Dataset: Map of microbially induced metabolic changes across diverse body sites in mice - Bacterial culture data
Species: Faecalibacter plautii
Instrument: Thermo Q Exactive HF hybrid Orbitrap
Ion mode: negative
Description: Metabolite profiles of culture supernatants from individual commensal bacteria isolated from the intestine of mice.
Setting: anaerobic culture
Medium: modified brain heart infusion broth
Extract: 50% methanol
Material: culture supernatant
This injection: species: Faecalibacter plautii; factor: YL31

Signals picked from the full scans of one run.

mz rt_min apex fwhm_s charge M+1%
312.116 8.16 1.0e5 3 - -
309.108 8.16 6.2e4 3 - -
642.287 8.16 2.4e4 5 - -
306.111 8.16 1.4e4 3 - -
640.328 8.17 9.0e4 3 1 34
360.176 8.17 5.0e4 3 - -
300.191 8.17 1.5e4 3 - -
348.122 8.17 1.4e4 5 - -
385.135 8.17 1.4e4 3 - -
248.904 8.17 1.3e4 32 - -
374.137 8.17 1.0e4 8 - -
230.113 8.18 9.7e4 4 - -
74.024 8.18 9.2e4 3 - -
388.171 8.18 9.1e4 3 1 18
267.097 8.18 6.6e4 3 1 12
329.181 8.18 4.9e4 3 - -
258.069 8.18 4.6e4 2 - -
355.197 8.18 4.0e4 5 1 16
216.048 8.18 3.8e4 3 - -
545.234 8.18 3.1e4 2 - -
421.181 8.18 2.5e4 5 - -
313.139 8.18 1.5e4 2 - -
160.061 8.18 1.3e4 4 - -
459.208 8.18 1.1e4 8 - -
114.019 8.20 8.5e4 4 - -
187.072 8.20 4.1e4 3 - -
375.187 8.20 2.1e4 4 - -
372.187 8.20 2.0e4 4 - -
84.009 8.20 1.7e4 24 - -
95.025 8.20 1.5e4 4 - -
267.020 8.20 1.2e4 4 - -
470.260 8.20 1.2e4 4 - -
315.166 8.21 9.8e4 4 1 14
256.129 8.21 8.0e4 3 - -
145.061 8.21 7.1e4 4 - -
196.072 8.21 7.1e4 3 - -
560.237 8.21 6.0e4 3 1 30
379.170 8.21 3.1e4 6 1 14
366.213 8.21 2.4e4 4 - -
575.336 8.21 2.3e4 3 - -
408.139 8.21 1.5e4 3 - -
318.108 8.21 1.2e4 3 - -
426.234 8.21 1.1e4 5 - -
324.116 8.21 1.1e4 5 - -
372.137 8.21 1.1e4 5 - -
271.090 8.22 1.1e5 3 - -
374.155 8.22 8.0e4 5 1 16
182.056 8.22 2.9e4 3 - -
704.305 8.22 2.7e4 5 1 33
337.150 8.22 1.3e4 4 - -
288.155 8.24 8.5e4 3 - -
594.250 8.24 4.1e4 3 1 23
277.121 8.24 2.7e4 4 - -
366.129 8.24 1.2e4 5 - -
457.228 8.24 1.1e4 8 - -
687.417 8.24 1.1e4 4 - -
498.255 8.25 1.7e4 3 - -
740.321 8.25 1.4e4 5 - -
224.077 8.25 1.3e4 5 - -
417.197 8.25 1.3e4 11 - -
484.239 8.25 1.1e4 5 - -
318.165 8.26 7.6e4 3 - -
331.161 8.26 7.2e4 4 1 14
502.773 8.26 4.5e4 4 2 49
388.171 8.26 3.4e4 3 - -
257.074 8.26 3.1e4 4 - -
294.108 8.26 1.9e4 3 - -
477.281 8.26 1.6e4 3 - -
178.071 8.26 1.2e4 5 - -
601.296 8.26 1.1e4 8 1 38
438.234 8.26 1.1e4 3 - -
413.202 8.26 1.0e4 3 - -
346.160 8.27 8.3e4 9 1 13
328.111 8.27 4.1e4 2 - -
171.077 8.27 3.7e4 3 - -
442.229 8.27 3.5e4 7 1 17
312.116 8.27 1.9e4 4 - -
138.906 8.27 1.8e4 9 - -
429.197 8.27 1.7e4 6 - -
420.197 8.27 1.5e4 4 - -
167.996 8.27 1.2e4 4 - -
333.148 8.27 1.1e4 7 - -
569.292 8.29 4.5e4 3 1 28
134.865 8.29 1.6e4 6 - -
573.265 8.29 1.5e4 7 - -
136.862 8.29 1.1e4 8 - -
170.870 8.30 9.9e4 5 - -
180.899 8.30 8.2e4 10 - -
102.948 8.30 6.9e4 5 - -
172.867 8.30 5.9e4 10 - -
132.867 8.30 5.2e4 6 - -
136.909 8.30 4.5e4 9 - -
164.835 8.30 3.9e4 9 - -
134.864 8.30 3.0e4 5 - -
263.069 8.30 2.9e4 4 - -
144.943 8.30 2.8e4 5 - -
182.896 8.30 2.5e4 9 - -
189.931 8.30 1.8e4 13 - -
358.171 8.30 1.3e4 6 - -
187.941 8.31 8.2e4 4 - -
232.931 8.31 3.9e4 4 - -
258.914 8.31 3.4e4 9 - -
309.108 8.31 3.2e4 3 - -
406.181 8.31 3.2e4 4 1 18
390.868 8.31 2.4e4 9 - -
318.129 8.31 2.1e4 3 - -
296.064 8.31 2.0e4 20 - -
194.923 8.31 1.9e4 43 - -
407.165 8.31 1.5e4 3 - -
286.139 8.31 1.4e4 3 - -
405.205 8.31 1.3e4 3 - -
317.019 8.31 1.3e4 9 - -
470.223 8.31 1.2e4 4 - -
191.928 8.31 1.2e4 10 - -
299.918 8.31 1.1e4 10 - -
560.255 8.32 1.0e5 3 1 27
332.145 8.32 7.8e4 6 - -
315.080 8.32 5.8e4 3 - -
245.970 8.32 5.5e4 3 - -
245.042 8.32 5.1e4 2 - -
236.014 8.32 4.8e4 3 - -
514.249 8.32 4.8e4 4 - -
290.134 8.32 4.7e4 3 - -
373.171 8.32 4.7e4 6 1 15
165.018 8.32 3.1e4 3 - -
61.988 8.32 2.5e4 25 - -
371.192 8.32 2.1e4 3 - -
259.129 8.32 1.7e4 4 - -
500.234 8.32 1.6e4 4 - -
431.150 8.32 1.5e4 3 - -
361.171 8.32 1.5e4 7 - -
445.192 8.32 1.3e4 7 - -
335.144 8.32 1.1e4 4 - -
645.307 8.32 1.1e4 3 - -
129.019 8.32 1.1e4 4 - -
475.202 8.33 1.0e5 3 - -
685.315 8.33 9.8e4 3 2 67
341.181 8.33 7.0e4 7 1 16
360.140 8.33 6.1e4 3 1 17
502.213 8.33 4.0e4 4 - -
188.103 8.33 3.7e4 3 - -
716.344 8.33 3.0e4 3 - -
242.113 8.33 2.9e4 4 - -
380.229 8.33 2.3e4 5 - -
501.229 8.33 1.8e4 3 - -
295.092 8.33 1.7e4 3 - -
365.155 8.33 1.4e4 4 - -
384.097 8.33 1.3e4 2 - -
314.134 8.33 1.1e4 4 - -
216.098 8.35 5.7e4 3 - -
317.145 8.35 5.4e4 3 - -
431.176 8.35 3.8e4 3 - -
304.150 8.35 2.8e4 3 - -
362.145 8.35 2.7e4 2 - -
428.213 8.35 2.4e4 4 - -
213.048 8.35 2.4e4 3 - -
229.082 8.35 2.2e4 3 - -
287.135 8.35 2.0e4 3 - -
272.124 8.35 1.3e4 4 - -
287.085 8.35 1.1e4 5 - -
387.187 8.36 5.5e4 3 - -
604.245 8.36 4.5e4 3 - -
457.192 8.36 1.4e4 5 - -
347.155 8.36 1.1e4 3 - -
102.948 8.37 7.8e4 4 - -
546.732 8.37 6.8e4 3 - -
128.877 8.37 6.4e4 5 - -
336.857 8.37 5.8e4 5 - -
613.263 8.37 4.5e4 4 - -
157.011 8.37 3.2e4 7 - -
306.093 8.37 3.1e4 8 - -
362.874 8.37 2.8e4 4 - -
573.250 8.37 2.6e4 2 - -
187.006 8.37 1.6e4 8 - -
92.920 8.37 1.5e4 5 - -
338.857 8.37 1.2e4 5 - -
335.132 8.37 1.1e4 3 - -
230.012 8.37 1.0e4 7 - -
174.088 8.38 7.6e4 3 - -
304.032 8.38 6.0e4 3 - -
628.307 8.38 3.8e4 5 1 27
131.082 8.38 3.6e4 3 - -
288.119 8.38 2.2e4 6 - -
547.224 8.38 2.0e4 3 - -
540.276 8.38 1.5e4 5 - -
252.145 8.38 1.4e4 3 - -
346.054 8.38 1.1e4 3 - -
243.059 8.40 7.2e4 3 - -
232.093 8.40 4.7e4 2 - -
566.748 8.40 3.9e4 3 2 44
478.676 8.40 2.4e4 2 - -
463.265 8.40 1.4e4 5 - -
389.166 8.40 1.3e4 5 - -
586.282 8.41 5.9e4 4 1 25
660.308 8.41 4.2e4 4 1 25
273.069 8.41 2.3e4 2 - -
456.208 8.41 1.9e4 4 - -
519.239 8.41 1.1e4 2 - -
461.187 8.42 5.2e4 4 1 18
171.006 8.42 2.8e4 4 - -
371.264 8.42 1.8e4 3 - -
688.313 8.42 1.4e4 2 - -
746.352 8.43 7.3e4 3 1 34
332.145 8.43 7.0e4 2 - -
318.129 8.43 3.3e4 4 1 11
560.255 8.43 2.3e4 4 - -
115.897 8.43 1.3e4 20 - -
210.087 8.45 1.0e5 3 - -
366.213 8.45 1.0e5 3 1 18
203.066 8.45 1.0e5 5 1 5
403.181 8.45 5.2e4 4 1 14
503.159 8.45 4.2e4 4 - -
100.926 8.45 4.0e4 17 - -
301.129 8.45 4.0e4 3 - -
676.303 8.45 2.6e4 3 - -
169.952 8.45 1.3e4 23 - -
358.171 8.45 1.2e4 8 - -
419.176 8.45 1.0e4 5 - -
549.165 8.46 1.0e5 3 1 22
464.122 8.46 6.3e4 2 - -
260.087 8.46 6.1e4 2 - -
432.184 8.46 4.6e4 4 - -
365.194 8.46 3.9e4 2 - -
722.297 8.46 3.9e4 3 - -
435.234 8.46 1.9e4 2 - -
385.255 8.46 1.6e4 2 - -
306.129 8.46 1.4e4 4 - -
306.075 8.46 1.3e4 3 - -
161.056 8.47 1.1e5 4 - -
274.103 8.47 6.2e4 3 - -
276.119 8.47 4.7e4 5 - -
433.192 8.47 2.8e4 3 - -
357.249 8.47 2.3e4 3 - -
304.113 8.47 2.1e4 7 - -
487.213 8.47 1.7e4 4 - -
186.076 8.47 1.1e4 5 - -
299.135 8.47 1.1e4 5 - -
547.224 8.49 4.6e4 2 2 54
346.124 8.49 4.0e4 4 - -
460.203 8.49 2.2e4 4 1 30
526.249 8.49 1.7e4 5 - -
542.705 8.49 1.1e4 3 - -
338.182 8.50 6.6e4 5 1 10
324.166 8.50 5.7e4 5 1 18
587.266 8.50 2.4e4 4 - -
357.176 8.50 2.2e4 2 - -
544.224 8.50 1.8e4 5 - -
543.239 8.50 1.3e4 4 - -
395.203 8.51 1.0e5 2 1 15
311.036 8.51 5.4e4 4 1 9
354.177 8.51 5.0e4 7 - -
262.103 8.51 3.8e4 3 - -
185.056 8.51 2.8e4 3 - -
368.192 8.51 2.6e4 4 1 30
341.145 8.51 2.3e4 3 - -
373.207 8.51 2.0e4 3 - -
273.119 8.51 1.7e4 3 - -
235.075 8.51 1.4e4 2 - -
691.232 8.51 1.3e4 3 - -
343.208 8.51 1.0e4 5 - -
431.179 8.51 1.0e4 5 - -
286.187 8.52 1.1e5 3 - -
88.040 8.52 8.8e4 5 - -
218.077 8.52 6.4e4 3 - -
188.067 8.52 3.3e4 3 - -
433.155 8.52 3.2e4 3 - -
292.114 8.52 2.3e4 2 - -
317.124 8.52 1.9e4 3 - -
200.017 8.52 1.9e4 4 - -
259.103 8.52 1.8e4 3 - -
329.145 8.52 1.4e4 3 - -
115.003 8.52 1.4e4 7 - -
329.218 8.52 1.3e4 2 - -
396.187 8.54 4.9e4 3 1 19
429.197 8.54 2.1e4 3 - -
523.322 8.54 2.0e4 4 - -
453.208 8.54 1.9e4 5 - -
594.250 8.54 1.9e4 11 1 34
332.108 8.54 1.6e4 5 - -
315.202 8.54 1.2e4 6 - -
257.124 8.55 7.2e4 5 1 7
559.234 8.55 5.1e4 4 1 21
78.959 8.55 4.6e4 3 - -
290.098 8.55 3.7e4 3 - -
238.993 8.55 2.7e4 3 - -
543.687 8.55 2.7e4 3 2 47
345.140 8.55 1.5e4 5 - -
575.229 8.56 9.7e4 2 1 22
222.049 8.56 6.4e4 3 - -
215.066 8.56 3.3e4 4 - -
147.029 8.56 2.5e4 4 - -
309.004 8.56 2.3e4 3 - -
236.022 8.56 2.1e4 4 - -
353.054 8.56 2.0e4 4 - -
331.124 8.56 1.9e4 3 - -
381.187 8.56 1.5e4 6 - -
388.145 8.56 1.1e4 3 - -
423.161 8.57 7.3e4 3 2 31
253.986 8.57 6.5e4 3 - -
395.203 8.57 5.5e4 3 - -
155.058 8.57 3.2e4 3 - -
310.151 8.57 3.0e4 3 - -
444.227 8.57 2.7e4 3 - -
191.986 8.57 2.7e4 3 - -
93.045 8.57 2.6e4 4 - -
420.233 8.57 2.4e4 3 - -
209.997 8.57 2.2e4 3 - -
333.140 8.57 2.2e4 5 - -
110.072 8.57 1.5e4 3 - -
698.309 8.57 1.2e4 4 - -
272.171 8.59 1.1e5 3 - -
174.101 8.59 7.7e4 2 - -
219.109 8.59 5.3e4 2 - -
156.077 8.59 5.2e4 2 - -
203.928 8.59 3.6e4 14 1 13
114.949 8.59 2.6e4 11 - -
100.914 8.59 1.5e4 16 - -
289.114 8.59 1.4e4 7 - -
200.933 8.59 1.4e4 14 - -
359.228 8.59 1.2e4 4 - -
174.933 8.59 1.1e4 14 - -
374.130 8.60 7.3e4 2 1 12
644.305 8.60 6.3e4 3 - -
344.090 8.60 5.8e4 2 - -
243.061 8.60 2.6e4 3 - -
382.171 8.60 1.7e4 8 - -
373.207 8.60 1.4e4 6 - -
159.938 8.60 1.3e4 11 - -
297.020 8.60 1.3e4 4 - -
488.197 8.61 9.5e4 3 - -
333.058 8.61 4.8e4 2 - -
335.156 8.61 3.6e4 4 1 14
90.933 8.61 2.0e4 42 - -
491.161 8.61 1.7e4 3 - -
242.150 8.61 1.3e4 3 - -
347.119 8.61 1.2e4 6 - -
251.114 8.62 9.5e4 3 - -
404.140 8.62 3.1e4 2 - -
270.156 8.62 2.7e4 3 - -
462.182 8.62 2.0e4 3 - -
100.914 8.62 1.8e4 8 - -
331.197 8.62 1.7e4 3 - -
406.217 8.62 1.5e4 5 - -
348.103 8.62 1.0e4 5 - -
322.043 8.64 9.1e4 4 1 8
255.109 8.64 6.7e4 4 1 14
264.145 8.64 6.6e4 3 1 10
146.923 8.64 5.5e4 130 1 16
224.067 8.64 4.5e4 3 - -
100.926 8.64 4.4e4 2 - -
389.130 8.64 3.8e4 3 - -
317.145 8.64 3.7e4 3 - -
171.040 8.64 2.7e4 2 - -
361.135 8.64 1.7e4 4 - -
345.213 8.64 1.1e4 2 - -
244.140 8.65 6.0e4 3 - -
172.946 8.65 2.9e4 11 - -
175.957 8.65 2.0e4 7 - -
119.924 8.65 1.7e4 20 - -
362.049 8.65 1.4e4 4 - -
115.944 8.65 1.2e4 23 - -
211.083 8.66 9.0e4 5 - -
230.125 8.66 8.3e4 2 - -
247.056 8.66 3.6e4 4 - -
171.910 8.66 3.1e4 11 - -
300.047 8.66 2.3e4 4 - -
318.129 8.66 1.9e4 4 - -
219.061 8.66 1.9e4 3 - -
201.051 8.66 1.8e4 3 - -
259.021 8.66 1.7e4 4 - -
443.629 8.66 1.6e4 7 2 40
268.104 8.66 1.3e4 2 - -
282.119 8.66 1.1e4 3 - -
83.930 8.66 1.0e4 22 - -
241.093 8.67 5.2e4 2 - -
260.087 8.67 4.2e4 3 - -
260.135 8.67 4.0e4 2 - -
114.934 8.67 3.0e4 18 - -
96.969 8.67 2.2e4 14 - -
549.214 8.67 1.8e4 2 - -
242.077 8.67 1.1e4 3 - -
189.920 8.67 1.1e4 8 - -
239.015 8.69 7.4e4 4 - -
97.931 8.69 2.2e4 23 - -
260.124 8.69 1.8e4 4 - -
84.938 8.69 1.4e4 10 - -
142.928 8.70 7.3e4 23 - -
129.936 8.70 6.2e4 8 - -
145.931 8.70 5.8e4 19 - -
114.988 8.70 4.3e4 3 - -
226.965 8.70 3.1e4 3 - -
128.928 8.70 2.9e4 15 - -
302.145 8.70 2.9e4 2 - -
174.925 8.70 2.5e4 8 1 9
163.897 8.70 2.2e4 3 - -
160.935 8.70 1.4e4 7 - -
177.902 8.70 1.3e4 4 - -
119.907 8.70 1.2e4 4 - -
157.900 8.70 1.2e4 9 - -
102.988 8.70 1.1e4 3 - -
